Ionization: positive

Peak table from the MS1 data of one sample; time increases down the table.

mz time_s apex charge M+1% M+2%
114.976 778 5.1e0 - - -
337.285 779 2.9e1 - - -
165.996 779 1.7e1 - - -
144.983 779 1.1e1 - - -
112.967 779 9.1e0 - - -
282.916 779 8.1e0 - - -
160.990 779 6.1e0 - - -
153.973 779 1.3e1 - - -
570.464 779 7.1e0 - - -
163.996 780 8.1e0 - - -
107.076 780 4.1e0 - - -
158.972 780 1.8e1 - - -
260.907 781 7.1e0 - - -
408.350 781 7.1e0 - - -
386.299 781 6.1e0 - - -
108.023 781 4.1e0 - - -
246.885 782 5.1e0 - - -
243.891 782 2.8e1 - - -
154.976 782 1.8e1 - - -
140.959 782 1.4e1 - - -
149.995 782 6.6e0 - - -
102.129 782 6.5e0 - - -
319.291 782 6.1e0 - - -
360.819 782 6.1e0 - - -
117.971 783 9.9e0 - - -
110.521 783 7.1e0 - - -
117.962 783 1.7e1 - - -
182.202 783 6.3e0 - - -
101.973 783 6.1e0 - - -
363.322 783 6.1e0 - - -
186.983 784 3.2e1 - - -
138.979 784 9.1e0 - - -
112.973 784 7.1e0 - - -
124.964 784 6.1e0 - - -
241.893 785 2.5e1 - - -
149.027 785 7.1e0 - - -
111.982 785 6.4e0 - - -
223.998 785 3.0e1 - - -
101.076 785 2.2e1 - - -
101.013 785 1.0e1 - - -
102.133 785 8.1e0 - - -
590.454 785 4.7e0 - - -
111.141 785 4.1e0 - - -
109.528 786 4.1e0 - - -
110.955 787 4.1e0 - - -
102.127 787 5.5e0 - - -
138.978 788 9.6e0 - - -
715.176 789 5.1e0 - - -
341.275 789 5.1e0 - - -
117.967 790 1.4e1 - - -
166.983 790 7.1e0 - - -
113.019 792 3.1e1 - - -
128.961 792 1.4e1 - - -
158.015 792 6.1e0 - - -
149.993 793 6.1e0 - - -
102.036 793 5.1e0 - - -
110.022 793 3.1e1 - - -
145.960 793 2.9e1 - - -
101.072 793 1.5e1 - - -
102.101 793 9.1e0 - - -
102.510 793 6.1e0 - - -
156.993 794 9.1e0 - - -
482.417 794 6.5e0 - - -
130.976 794 6.1e0 - - -
312.263 795 2.9e1 - - -
541.206 795 1.1e1 - - -
536.188 795 8.5e0 - - -
154.967 796 1.7e1 - - -
223.997 797 2.1e1 - - -
142.995 797 1.9e1 - - -
140.998 797 3.2e1 - - -
101.516 797 1.0e1 - - -
466.270 798 1.9e1 - - -
138.978 798 1.3e1 - - -
111.983 798 7.4e0 - - -
270.108 798 2.6e1 2 23 -
241.900 798 2.0e1 - - -
114.019 798 9.4e0 - - -
112.522 799 3.2e1 - - -
337.285 799 2.6e1 - - -
541.200 799 1.8e1 - - -
578.206 799 1.2e1 - - -
101.013 799 1.1e1 - - -
492.285 799 5.1e0 - - -
447.259 800 3.9e1 1 36 -
145.961 800 2.2e1 - - -
487.360 800 1.7e1 - - -
270.102 800 2.3e1 - - -
156.996 800 1.1e1 - - -
101.511 800 8.1e0 - - -
526.441 801 1.1e1 - - -
491.263 801 9.1e0 - - -
448.271 801 1.6e1 - - -
539.202 802 3.2e1 1 28 -
141.002 802 3.7e1 - - -
312.276 802 3.2e1 - - -
100.016 802 1.7e1 - - -
186.988 803 2.9e1 - - -
165.993 803 2.4e1 - - -
290.616 803 1.8e1 - - -
